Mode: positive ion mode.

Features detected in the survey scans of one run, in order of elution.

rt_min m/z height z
15.34 622.639 9.7e1 -
15.34 551.543 8.0e1 -
15.34 115.970 2.1e1 -
15.35 595.611 6.4e1 -
15.35 647.630 4.5e1 -
15.36 144.988 8.8e1 -
15.36 637.691 4.6e1 -
15.36 146.985 4.1e1 -
15.36 494.479 8.0e1 -
15.36 284.915 4.4e1 -
15.36 101.013 3.3e1 -
15.36 655.617 2.7e1 -
15.37 113.020 1.0e2 -
15.37 732.725 3.2e1 -
15.38 622.631 1.0e2 -
15.38 567.577 7.0e1 -
15.38 591.571 6.0e1 -
15.38 354.928 2.6e1 -
15.38 779.517 1.9e1 -
15.39 645.623 4.3e1 -
15.40 572.513 6.5e1 -
15.40 691.667 2.5e1 -
15.41 546.508 1.0e2 -
15.41 482.468 7.2e1 -
15.41 525.515 7.1e1 -
15.41 454.456 2.3e1 -
15.42 646.626 9.9e1 -
15.42 497.483 5.2e1 -
15.42 624.643 9.5e1 -
15.42 532.502 7.9e1 -
15.42 684.636 4.0e1 -
15.42 158.973 3.3e1 -
15.43 146.979 3.7e1 -
15.44 496.495 9.8e1 -
15.44 140.997 8.3e1 -
15.44 674.661 6.7e1 -
15.44 605.648 2.7e1 -
15.45 102.091 2.2e1 -
15.46 647.613 4.1e1 -
15.47 593.589 7.1e1 -
15.47 541.545 6.2e1 -
15.47 547.504 5.4e1 -
15.47 512.527 9.6e1 -
15.47 660.654 9.1e1 -
15.47 676.679 7.1e1 1
15.47 509.487 5.1e1 -
15.47 635.615 4.7e1 -
15.47 113.520 1.8e1 -
15.48 607.588 5.9e1 -
15.48 480.457 5.7e1 -
15.49 627.602 3.0e1 -
15.50 645.627 5.0e1 -
15.50 493.463 3.3e1 -
15.51 508.493 9.9e1 -
15.51 650.651 9.4e1 -
15.51 516.461 2.4e1 -
15.52 581.577 9.0e1 -
15.52 506.479 7.4e1 -
15.53 688.653 5.5e1 -
15.54 145.961 5.2e1 -
15.55 499.488 3.4e1 -
15.55 103.960 2.0e1 -
15.56 650.664 1.0e2 -
15.56 612.570 8.0e1 -
15.56 585.562 3.5e1 -
15.57 525.527 6.9e1 -
15.57 603.564 6.2e1 -
15.57 589.541 6.0e1 -
15.58 579.566 9.8e1 -
15.58 494.486 8.0e1 -
15.58 672.627 5.7e1 -
15.58 708.729 2.7e1 -
15.58 556.543 7.1e1 -
15.58 656.612 6.9e1 -
15.58 625.649 5.4e1 -
15.58 627.563 2.9e1 -
15.59 646.632 9.6e1 -
15.59 532.484 7.9e1 1
15.59 509.498 5.0e1 -
15.59 100.015 3.6e1 -
15.59 114.015 2.1e1 -
15.61 595.598 7.2e1 -
15.62 144.985 8.4e1 -
15.64 553.563 9.2e1 -
15.64 497.491 4.2e1 -
15.65 688.658 5.9e1 -
15.66 581.589 8.0e1 -
15.66 484.482 7.3e1 -
15.66 678.667 6.5e1 -
15.66 635.636 6.3e1 -
15.66 667.671 4.7e1 -
15.66 722.773 2.5e1 -
15.67 537.527 8.3e1 -
15.67 494.472 8.0e1 -
15.67 653.659 4.9e1 -
15.67 146.984 4.4e1 -
15.67 504.474 3.8e1 -
15.68 508.501 1.0e2 -
15.68 619.615 7.0e1 -
15.69 614.580 9.0e1 -
15.69 555.566 8.3e1 -
15.69 508.491 1.0e2 -
15.69 700.669 5.4e1 -
15.69 694.689 5.4e1 -
15.69 665.704 4.1e1 -
15.69 114.019 2.2e1 -
15.70 553.547 8.9e1 -
15.70 628.601 8.7e1 -
15.70 143.963 8.4e1 -
15.70 144.988 8.1e1 -
15.70 692.702 6.9e1 -
15.71 527.533 5.0e1 -
15.72 470.462 4.2e1 -
15.73 658.639 7.6e1 -
15.73 763.472 4.0e1 -
15.73 691.676 3.5e1 -
15.73 529.540 2.3e1 -
15.74 610.636 1.0e2 -
15.74 595.596 7.7e1 -
15.74 631.569 4.5e1 -
15.74 456.507 1.8e1 -
15.74 496.499 9.3e1 -
15.74 706.698 5.1e1 -
15.74 718.718 4.4e1 -
15.75 182.972 9.5e1 -
15.75 145.955 4.3e1 -
15.75 479.461 2.2e1 -
15.76 142.997 3.9e1 -
15.76 707.719 2.9e1 -
15.77 581.597 1.0e2 -
15.77 597.637 5.7e1 -
15.77 141.001 5.3e1 -
15.77 715.682 2.7e1 -
15.78 676.670 1.0e2 -
15.78 591.577 9.7e1 -
15.78 613.664 2.6e1 -
15.78 736.772 2.0e1 -
15.79 520.494 9.9e1 -
15.79 519.471 3.3e1 -
15.80 555.578 7.2e1 -
15.80 484.496 7.0e1 -
15.80 498.485 6.6e1 -
15.80 623.596 5.9e1 -
15.80 557.479 2.6e1 -
15.81 690.685 7.8e1 -
15.81 672.649 7.3e1 -
15.81 656.605 6.7e1 -
15.82 511.512 5.0e1 -
15.82 757.569 4.4e1 -
15.82 265.963 1.9e1 -
15.83 551.533 8.3e1 -
15.83 186.983 7.7e1 -
15.83 700.671 6.1e1 -
15.83 490.428 3.2e1 -
15.84 141.969 8.1e1 -
15.84 635.630 7.2e1 -
15.84 441.327 4.4e1 -
15.84 653.723 2.6e1 -
15.84 515.402 2.5e1 -
15.85 631.597 6.7e1 -
15.85 569.578 7.0e1 -
15.85 533.470 4.6e1 -
15.86 508.494 9.3e1 -
15.86 627.558 5.1e1 -
15.86 547.491 4.5e1 -
15.86 721.737 2.5e1 -
15.87 468.454 4.7e1 -
15.87 503.433 1.9e1 -
15.88 497.492 4.3e1 -
15.88 545.458 3.0e1 -
15.89 494.486 7.6e1 -
15.89 143.964 6.6e1 -
15.89 639.654 6.4e1 -
15.91 100.513 7.3e1 -
15.91 506.488 6.9e1 -
15.91 430.905 2.9e1 -
15.91 561.531 6.2e1 -
15.91 399.303 2.5e1 -
15.92 628.587 8.4e1 -
15.92 513.526 4.4e1 -
15.92 490.442 2.9e1 -
15.93 690.691 8.6e1 -
15.93 597.595 6.0e1 -
15.94 498.507 8.0e1 -
15.94 141.958 5.5e1 -
15.94 814.520 3.7e1 -
15.96 658.634 9.8e1 -
15.96 619.607 8.5e1 -
15.96 684.652 5.7e1 -
15.96 567.563 9.9e1 -
15.96 704.683 7.5e1 -
15.96 511.535 6.1e1 -
15.97 595.606 1.0e2 -
15.98 652.651 8.5e1 -
15.98 629.596 5.6e1 -
15.98 458.461 2.4e1 -
15.99 565.535 8.7e1 -
15.99 572.517 8.0e1 -
15.99 470.474 5.0e1 -
15.99 113.016 4.6e1 -
15.99 736.691 1.9e1 -
16.00 601.545 6.0e1 -
16.00 708.721 4.4e1 -
16.01 631.591 7.5e1 -
16.01 158.970 5.2e1 -
16.01 145.953 2.4e1 -
16.02 591.567 1.0e2 -
16.02 265.967 3.6e1 -
16.03 226.959 1.0e2 -
16.03 603.569 9.2e1 -
16.03 702.712 7.6e1 -
16.03 657.594 4.8e1 -
16.04 656.624 8.6e1 -
16.04 693.711 4.3e1 -
16.05 534.500 9.5e1 -
16.05 670.629 7.6e1 -
16.05 103.963 2.2e1 -
16.06 621.615 1.0e2 -
16.07 508.491 8.4e1 -
16.07 506.482 6.6e1 -
16.07 615.560 4.8e1 -
16.07 103.958 2.4e1 -
16.07 663.659 6.7e1 -
16.08 628.585 9.8e1 -
16.08 689.687 5.0e1 -
16.08 146.989 4.9e1 -
16.08 557.569 3.6e1 -
16.09 512.517 9.8e1 -
16.09 563.539 8.1e1 -
16.10 508.498 8.9e1 -
16.11 693.734 3.3e1 -
16.12 654.640 7.2e1 -
16.12 655.614 4.3e1 -
16.12 102.083 2.4e1 -
16.13 143.963 5.1e1 -
16.13 581.580 1.0e2 -
16.13 158.970 5.8e1 -
16.14 520.486 8.4e1 -
16.14 506.468 5.6e1 -
16.14 667.622 4.3e1 -
16.14 519.455 3.0e1 -
16.15 556.581 7.3e1 -
16.16 686.647 7.4e1 -
16.17 838.862 2.2e1 -
16.18 619.607 1.0e2 -
16.18 652.665 9.8e1 -
16.18 482.460 5.2e1 -
16.18 102.092 3.1e1 -
16.20 674.659 8.7e1 -
16.20 569.595 8.4e1 -
16.20 146.986 4.8e1 -
16.21 704.711 7.8e1 -
16.21 541.529 6.3e1 -
16.21 186.985 4.9e1 -
16.21 703.645 3.7e1 -
16.22 700.655 6.5e1 -
16.22 141.967 6.2e1 -
16.22 129.992 3.4e1 -
16.23 595.586 8.1e1 -
16.23 553.539 7.3e1 -
16.23 556.544 6.7e1 -
16.23 559.510 5.2e1 -
16.24 612.617 9.6e1 -
16.24 542.550 6.7e1 1
16.24 494.476 6.0e1 -
16.24 547.508 5.1e1 -
16.24 705.729 3.7e1 -
16.24 529.438 2.0e1 -
16.24 678.701 9.5e1 -
16.24 714.714 5.4e1 -
16.24 667.685 5.3e1 -
16.24 141.958 4.9e1 -
16.24 681.679 4.7e1 -
16.25 498.504 8.3e1 -
16.25 702.866 3.5e1 -
16.25 112.516 2.0e1 -
16.25 467.444 1.7e1 -
16.26 406.342 9.1e1 -
16.26 611.607 5.2e1 -
16.27 553.556 9.7e1 -
16.28 628.577 8.8e1 -
16.28 661.648 7.0e1 -
16.29 629.582 6.2e1 -
16.29 679.735 4.6e1 -
16.29 657.604 4.2e1 -
16.29 603.571 8.0e1 -
16.29 336.326 5.0e1 -
16.29 487.375 3.1e1 -
16.30 560.532 9.8e1 -
16.30 520.497 9.5e1 -
16.30 690.669 8.7e1 -
16.30 496.498 7.4e1 -
16.30 115.090 2.7e1 -
16.31 688.664 9.0e1 -
16.31 413.273 5.9e1 -
16.32 626.646 6.5e1 -
16.32 495.467 3.1e1 -
16.32 141.000 2.8e1 -
16.33 526.535 1.0e2 -
16.33 628.596 9.5e1 -
16.33 534.510 8.8e1 -
16.33 483.468 2.3e1 -
16.34 510.504 1.0e2 -
16.34 591.569 9.7e1 -
16.34 647.619 8.2e1 -
16.34 508.492 7.7e1 -
16.35 575.516 6.6e1 -
16.35 573.507 5.9e1 -
16.35 492.464 4.6e1 -
16.35 722.781 3.2e1 -
16.35 557.471 2.7e1 -
16.35 520.490 7.9e1 -
16.36 595.602 1.0e2 -
16.36 110.021 3.5e1 -
16.37 652.671 1.0e2 -
16.37 600.557 7.9e1 -
16.38 603.548 7.6e1 -
16.39 265.967 6.4e1 -
16.39 146.980 6.0e1 -
16.39 441.347 5.8e1 -
16.39 544.471 4.7e1 -
16.40 712.654 3.1e1 -
16.40 619.604 1.0e2 -
16.40 158.969 7.6e1 -
16.40 532.482 6.6e1 -
16.40 558.506 6.1e1 -
16.40 746.728 3.6e1 -
16.41 498.503 6.7e1 -
16.41 709.682 3.6e1 -
16.41 129.992 3.4e1 -
16.41 170.096 2.1e1 -
16.42 716.711 5.7e1 -
16.43 496.490 7.9e1 -
16.43 669.607 3.4e1 -
16.43 182.977 3.3e1 -
16.43 599.633 2.7e1 -
16.44 700.669 5.8e1 -
16.44 770.834 3.6e1 -
16.44 102.087 3.2e1 -
16.45 553.552 8.5e1 -
16.45 633.606 7.5e1 -
16.46 672.637 9.4e1 -
16.46 551.526 7.0e1 -
16.46 510.510 9.9e1 -
16.46 635.645 8.7e1 -
16.46 643.604 6.0e1 -
16.46 615.555 5.6e1 -
16.47 603.558 9.0e1 -
16.47 733.742 2.7e1 -
16.47 136.030 2.4e1 -
16.48 397.323 8.9e1 -
16.48 469.941 3.8e1 -
16.48 687.663 3.4e1 -
16.48 611.178 3.2e1 -
16.48 100.509 1.7e1 -
16.49 547.489 6.1e1 -
16.49 655.596 4.4e1 -
16.49 511.508 4.3e1 -
16.50 115.088 4.7e1 -
16.50 399.299 3.8e1 -
16.50 493.498 2.3e1 -
16.51 586.536 8.3e1 -
16.51 471.330 2.6e1 -
16.51 146.989 4.9e1 -
16.51 341.270 3.0e1 -
16.52 631.597 8.5e1 -
16.52 553.556 8.2e1 -
16.52 656.607 6.6e1 -
16.52 487.371 4.7e1 -
16.52 728.719 4.3e1 -
16.52 717.654 3.3e1 -
16.53 615.543 5.5e1 -
16.53 559.499 4.6e1 -
16.53 326.882 4.1e1 -
16.53 545.456 4.0e1 -
16.53 519.485 3.8e1 -
16.53 740.679 1.7e1 -
16.54 158.970 8.8e1 -
16.54 614.575 8.0e1 -
16.54 496.494 7.0e1 -
16.54 525.521 6.7e1 -
16.55 430.923 9.4e1 -
16.55 586.550 7.5e1 -
16.55 601.535 6.0e1 -
16.55 509.448 2.7e1 -
16.55 758.710 2.6e1 -
16.55 478.444 2.6e1 -
16.56 406.325 6.6e1 -
16.56 482.470 4.5e1 -
16.56 754.722 3.0e1 -
16.57 560.514 9.7e1 -
16.57 512.524 9.5e1 -
16.57 635.605 7.4e1 -
16.57 583.600 7.1e1 -
16.57 518.458 4.3e1 -
16.59 658.624 1.0e2 -
16.59 534.503 8.8e1 -
16.59 598.595 7.4e1 -
16.59 506.454 5.0e1 -
16.60 674.648 9.7e1 -
